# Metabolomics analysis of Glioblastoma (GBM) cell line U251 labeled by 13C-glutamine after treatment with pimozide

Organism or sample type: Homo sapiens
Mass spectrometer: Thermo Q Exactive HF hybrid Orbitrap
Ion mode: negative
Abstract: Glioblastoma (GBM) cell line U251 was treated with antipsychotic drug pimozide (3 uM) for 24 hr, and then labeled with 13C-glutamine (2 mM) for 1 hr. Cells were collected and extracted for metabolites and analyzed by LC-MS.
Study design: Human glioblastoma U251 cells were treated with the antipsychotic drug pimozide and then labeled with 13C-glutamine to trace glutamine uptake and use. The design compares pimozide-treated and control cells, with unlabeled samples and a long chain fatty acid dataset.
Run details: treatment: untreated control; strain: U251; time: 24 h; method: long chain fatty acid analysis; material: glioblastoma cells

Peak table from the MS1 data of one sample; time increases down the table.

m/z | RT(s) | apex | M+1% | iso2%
641.574 | 971 | 1.0e5 | - | -
264.992 | 971 | 9.4e4 | - | -
311.168 | 971 | 9.3e4 | - | -
186.114 | 971 | 3.3e5 | - | -
409.263 | 971 | 2.9e5 | 17 | -
447.271 | 971 | 2.4e5 | - | -
287.278 | 971 | 1.4e5 | - | -
657.507 | 971 | 1.4e5 | 27 | -
353.197 | 971 | 1.2e5 | - | -
273.098 | 971 | 1.1e5 | - | -
217.013 | 971 | 9.2e4 | - | -
434.259 | 971 | 8.7e4 | - | -
252.994 | 971 | 9.9e4 | - | -
273.134 | 971 | 9.8e4 | - | -
216.854 | 971 | 9.5e4 | - | -
389.270 | 971 | 9.2e4 | - | -
243.088 | 971 | 5.5e4 | - | -
515.257 | 971 | 5.5e4 | - | -
345.155 | 971 | 1.2e5 | - | -
430.334 | 971 | 8.8e4 | - | -
382.198 | 971 | 8.8e4 | - | -
373.188 | 971 | 8.3e4 | - | -
235.003 | 971 | 1.2e5 | - | -
404.163 | 971 | 1.2e5 | - | -
331.022 | 971 | 7.7e4 | - | -
301.130 | 971 | 5.2e4 | - | -
286.273 | 972 | 2.6e5 | - | -
671.521 | 972 | 2.4e5 | 43 | -
317.006 | 972 | 9.8e4 | - | -
325.185 | 972 | 1.6e5 | - | -
267.009 | 972 | 1.3e5 | - | -
202.997 | 972 | 1.0e5 | - | -
434.296 | 972 | 1.0e5 | - | -
299.015 | 972 | 9.6e4 | - | -
265.148 | 972 | 9.3e4 | - | -
339.181 | 972 | 7.9e4 | - | -
403.196 | 972 | 7.2e4 | - | -
433.255 | 972 | 3.1e5 | - | -
570.546 | 972 | 1.6e5 | - | -
245.103 | 972 | 1.6e5 | - | -
591.525 | 972 | 1.3e5 | - | -
419.238 | 972 | 1.1e5 | - | -
359.172 | 972 | 9.7e4 | - | -
445.210 | 972 | 9.3e4 | - | -
448.273 | 972 | 8.2e4 | - | -
322.995 | 972 | 5.4e4 | - | -
402.165 | 972 | 2.5e5 | 43 | -
683.479 | 972 | 1.3e5 | 33 | -
427.197 | 972 | 9.8e4 | - | -
387.202 | 972 | 8.5e4 | - | -
309.171 | 972 | 7.9e4 | - | -
255.088 | 972 | 9.0e4 | - | -
348.253 | 972 | 8.4e4 | - | -
281.026 | 972 | 8.3e4 | - | -
257.104 | 972 | 1.1e5 | - | -
249.019 | 972 | 9.2e4 | - | -
389.183 | 972 | 8.8e4 | - | -
349.013 | 972 | 8.8e4 | - | -
347.172 | 972 | 8.1e4 | - | -
349.274 | 973 | 9.9e4 | - | -
271.118 | 973 | 8.8e4 | - | -
375.167 | 973 | 8.6e4 | - | -
331.140 | 973 | 8.1e4 | - | -
229.010 | 973 | 7.5e4 | - | -
423.184 | 973 | 6.2e4 | - | -
368.243 | 973 | 1.3e5 | - | -
320.999 | 973 | 7.6e4 | - | -
289.129 | 973 | 7.1e4 | - | -
212.998 | 973 | 6.5e4 | - | -
299.114 | 973 | 5.7e4 | - | -
333.019 | 973 | 8.9e4 | - | -
731.537 | 973 | 8.8e4 | - | -
331.021 | 973 | 7.1e4 | - | -
187.098 | 973 | 6.9e4 | - | -
387.168 | 973 | 6.0e4 | - | -
315.145 | 973 | 6.9e4 | - | -
213.150 | 973 | 6.5e4 | - | -
279.008 | 973 | 6.2e4 | - | -
379.254 | 973 | 4.9e4 | - | -
255.026 | 973 | 9.2e4 | - | -
317.125 | 973 | 8.5e4 | - | -
274.995 | 973 | 7.6e4 | - | -
379.322 | 973 | 7.4e4 | - | -
281.005 | 973 | 7.0e4 | - | -
207.007 | 973 | 6.8e4 | - | -
465.017 | 973 | 6.4e4 | - | -
355.286 | 973 | 5.4e4 | - | -
305.024 | 973 | 1.3e5 | - | -
405.019 | 973 | 9.2e4 | - | -
287.113 | 973 | 8.3e4 | - | -
180.990 | 973 | 6.7e4 | - | -
323.186 | 973 | 6.1e4 | - | -
329.005 | 973 | 6.0e4 | - | -
260.998 | 973 | 5.6e4 | - | -
253.011 | 973 | 5.2e4 | - | -
361.186 | 973 | 4.9e4 | - | -
271.020 | 973 | 6.5e4 | - | -
278.185 | 973 | 5.1e4 | - | -
361.011 | 973 | 5.0e4 | - | -
369.038 | 974 | 6.2e4 | - | -
656.448 | 974 | 9.3e4 | - | -
218.989 | 974 | 7.5e4 | - | -
315.028 | 974 | 5.7e4 | - | -
369.302 | 974 | 2.9e5 | 26 | -
205.010 | 974 | 6.7e4 | - | -
469.032 | 974 | 6.4e4 | - | -
268.986 | 974 | 5.6e4 | - | -
451.040 | 974 | 5.4e4 | - | -
233.005 | 974 | 5.1e4 | - | -
655.444 | 974 | 2.2e5 | - | -
325.012 | 974 | 5.1e4 | - | -
451.380 | 974 | 1.0e5 | - | -
240.991 | 974 | 5.3e4 | - | -
509.385 | 974 | 4.9e4 | - | -
188.999 | 975 | 4.9e4 | - | -
299.187 | 975 | 5.4e4 | - | -
452.412 | 975 | 2.5e5 | 36 | -
253.083 | 975 | 5.7e4 | - | -
719.537 | 975 | 1.2e5 | - | -
190.994 | 975 | 5.4e4 | - | -
315.182 | 975 | 5.2e4 | - | -
733.552 | 976 | 5.8e4 | 45 | -
720.540 | 976 | 5.2e4 | 54 | -
438.396 | 976 | 2.2e5 | 30 | -
403.307 | 976 | 6.7e4 | - | -
680.490 | 976 | 1.0e5 | 43 | -
666.473 | 976 | 2.4e5 | 40 | 10
513.381 | 977 | 5.2e4 | - | -
391.253 | 977 | 2.3e5 | 25 | -
370.305 | 980 | 1.8e5 | 14 | -
567.092 | 980 | 5.0e4 | 51 | -
694.470 | 981 | 2.5e5 | - | -
708.485 | 981 | 1.1e5 | - | -
695.472 | 981 | 1.0e5 | 52 | 16
411.349 | 981 | 7.9e4 | 32 | -
652.458 | 982 | 6.6e4 | 42 | -
780.543 | 982 | 6.0e4 | 50 | -
766.527 | 983 | 1.0e5 | - | -
754.527 | 983 | 8.8e4 | 45 | 16
418.300 | 983 | 6.4e4 | 26 | -
262.977 | 983 | 6.0e4 | - | -
344.979 | 984 | 4.9e4 | - | -
413.328 | 986 | 5.2e4 | 29 | -
359.296 | 986 | 2.7e5 | 24 | 7
775.565 | 986 | 1.8e5 | 45 | 14
363.237 | 986 | 5.1e4 | - | -
443.354 | 988 | 8.4e4 | 46 | -
391.283 | 988 | 1.1e5 | 23 | -
619.569 | 988 | 1.0e5 | 49 | 10
788.529 | 988 | 8.1e4 | - | -
709.507 | 988 | 7.8e4 | - | -
313.293 | 988 | 6.4e4 | - | -
409.206 | 988 | 5.7e4 | 30 | -
377.268 | 988 | 1.5e5 | 23 | -
352.286 | 988 | 5.0e4 | - | -
659.512 | 988 | 7.6e4 | 50 | -
791.466 | 988 | 1.2e5 | - | -
717.542 | 988 | 1.0e5 | 34 | -
792.471 | 989 | 6.7e4 | 38 | -
716.538 | 989 | 2.3e5 | - | -
787.525 | 989 | 1.6e5 | - | -
792.543 | 989 | 1.5e5 | 47 | 24
678.474 | 990 | 1.1e5 | 39 | -
553.410 | 992 | 5.4e4 | 39 | -
691.443 | 993 | 8.8e4 | 28 | -
541.374 | 993 | 5.7e4 | 36 | -
313.079 | 993 | 3.0e5 | 27 | 15
582.142 | 993 | 1.0e5 | - | -
223.030 | 993 | 1.5e5 | - | -
581.141 | 994 | 1.9e5 | - | -
583.140 | 994 | 7.0e4 | 38 | -
241.057 | 994 | 6.7e4 | - | -
240.060 | 994 | 1.2e5 | - | -
347.296 | 996 | 8.6e4 | 25 | -
794.557 | 996 | 6.4e4 | 48 | -
427.283 | 997 | 6.3e4 | 25 | -
527.396 | 997 | 1.5e5 | 34 | -
452.412 | 997 | 2.1e5 | 32 | -
692.491 | 997 | 5.2e4 | 43 | -
262.977 | 998 | 6.2e4 | - | -
344.979 | 999 | 5.6e4 | - | -
739.445 | 1000 | 2.8e5 | 49 | 13
297.280 | 1000 | 1.9e5 | - | -
734.499 | 1001 | 1.1e5 | - | -
720.484 | 1001 | 2.7e5 | 44 | 28
735.503 | 1001 | 4.9e4 | - | -
466.427 | 1001 | 2.6e5 | 32 | 6
758.502 | 1002 | 5.3e4 | 40 | 33
744.484 | 1002 | 1.2e5 | 46 | -
327.291 | 1003 | 1.1e5 | 23 | -
481.333 | 1003 | 2.2e5 | 33 | 7
735.572 | 1005 | 2.7e5 | 44 | 14
737.430 | 1005 | 6.1e4 | 54 | -
685.530 | 1005 | 5.8e4 | - | -
748.563 | 1005 | 1.3e5 | 31 | -
742.553 | 1006 | 2.0e5 | 43 | -
341.270 | 1008 | 1.3e5 | 24 | -
453.395 | 1008 | 1.2e5 | 33 | -
381.302 | 1008 | 7.8e4 | 25 | -
355.286 | 1008 | 5.0e4 | 34 | -
